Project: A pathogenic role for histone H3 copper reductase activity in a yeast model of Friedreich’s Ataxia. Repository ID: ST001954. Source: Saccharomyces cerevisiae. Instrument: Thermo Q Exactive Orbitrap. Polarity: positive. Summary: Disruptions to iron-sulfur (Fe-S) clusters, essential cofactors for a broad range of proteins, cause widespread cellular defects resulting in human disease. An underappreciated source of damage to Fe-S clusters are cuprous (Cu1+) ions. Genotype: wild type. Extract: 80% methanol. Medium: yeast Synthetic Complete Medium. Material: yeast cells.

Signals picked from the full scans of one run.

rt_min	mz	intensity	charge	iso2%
0.17	256.2742	3.1e4	-	-
0.23	285.1476	3.3e4	-	-
0.23	364.0871	2.6e4	-	-
0.29	212.1055	1.5e5	-	-
0.29	171.1202	1.5e4	-	-
0.45	364.3387	1.9e4	-	-
0.45	658.2493	1.2e4	-	-
0.45	593.1969	1.1e4	-	-
0.51	243.1376	4.0e4	-	-
0.51	360.3319	1.3e4	-	-
0.56	341.6539	1.5e4	-	-
0.67	234.0671	1.6e4	-	-
0.67	331.0019	1.5e4	-	-
0.67	171.1051	1.2e4	-	-
0.73	104.0709	8.2e5	-	-
0.73	212.1055	1.6e5	-	-
0.73	550.7085	4.0e4	-	-
0.73	198.1855	1.4e4	-	-
0.73	171.1202	1.3e4	-	-
0.73	392.1912	1.2e4	-	-
0.78	327.0077	4.3e4	-	-
0.78	330.1695	3.6e4	-	-
0.78	171.1003	1.2e4	-	-
0.83	212.0588	1.1e5	-	-
0.83	212.1378	9.9e4	-	-
0.83	329.0045	4.3e4	-	-
0.83	600.2165	3.6e4	-	-
0.94	170.0810	1.1e4	-	-
1.00	212.1232	3.2e4	-	-
1.00	405.8768	1.1e4	-	-
1.05	144.9820	2.1e5	1	-
1.05	212.1806	4.4e4	-	-
1.11	212.1087	7.3e4	-	-
1.11	402.6853	4.2e4	-	-
1.11	143.1542	3.1e4	-	-
1.11	657.2546	2.2e4	-	-
1.16	212.1054	1.5e5	-	-
1.16	212.0616	1.5e5	-	-
1.16	212.0141	1.1e5	1	-
1.16	467.1469	2.8e4	-	-
1.16	302.1382	1.2e4	-	-
1.16	344.2274	1.2e4	-	-
1.22	212.1262	1.1e5	-	-
1.22	461.1386	5.5e4	-	-
1.22	234.0384	1.1e4	-	-
1.27	144.9821	2.1e5	1	-
1.27	402.3509	5.6e4	-	-
1.27	472.7135	1.6e4	-	-
1.27	229.1265	1.3e4	-	-
1.32	118.0864	3.0e5	-	-
1.32	212.0115	1.3e5	1	-
1.32	212.0812	8.1e4	-	-
1.38	401.2473	1.0e5	-	-
1.38	88.0762	1.0e5	-	-
1.43	72.7028	1.1e6	-	-
1.43	760.5122	6.3e5	-	-
1.43	83.0609	1.2e5	-	-
1.48	70.9256	1.5e6	-	-
1.48	582.5087	1.3e6	1	-
1.48	826.5430	1.3e6	1	-
1.48	744.5532	1.3e6	1	-
1.48	391.2836	1.2e6	-	-
1.48	343.2840	1.1e6	-	-
1.48	662.4753	9.5e5	-	-
1.48	502.4461	8.1e5	-	-
1.48	732.4808	7.9e5	-	-
1.48	283.2628	7.6e5	-	-
1.48	447.3456	6.4e5	-	-
1.48	528.4617	6.1e5	-	-
1.48	772.4960	5.2e5	-	-
1.48	824.5277	5.2e5	-	-
1.48	474.4145	4.7e5	-	-
1.48	680.4793	4.6e5	-	-
1.52	81.2816	1.3e6	-	-
1.52	315.2524	1.2e6	1	-
1.52	606.4122	1.1e6	1	-
1.52	332.2787	9.0e5	-	-
1.52	255.2314	7.5e5	-	-
1.52	502.3162	6.9e5	-	-
1.52	393.2210	6.8e5	-	-
1.52	84.2847	6.5e5	-	-
1.52	742.4488	6.3e5	-	-
1.52	226.1798	6.1e5	-	-
1.52	716.4344	4.7e5	-	-
1.52	768.7719	4.4e5	-	-
1.52	415.3410	4.0e5	-	-
1.52	420.3312	3.9e5	-	-
1.52	458.4204	3.9e5	-	-
1.52	748.5476	3.8e5	-	-
1.52	359.3157	3.6e5	-	-
1.52	554.4041	3.5e5	-	-
1.52	332.3229	3.3e5	-	-
1.52	622.4431	3.2e5	-	-
1.52	762.5269	3.0e5	-	-
1.52	75.1649	2.8e5	-	-
1.52	419.3145	2.7e5	-	-
1.52	84.3961	2.6e5	-	-
1.52	580.3977	2.5e5	-	-
1.52	652.4161	2.2e5	-	-
1.57	508.3396	1.3e6	1	-
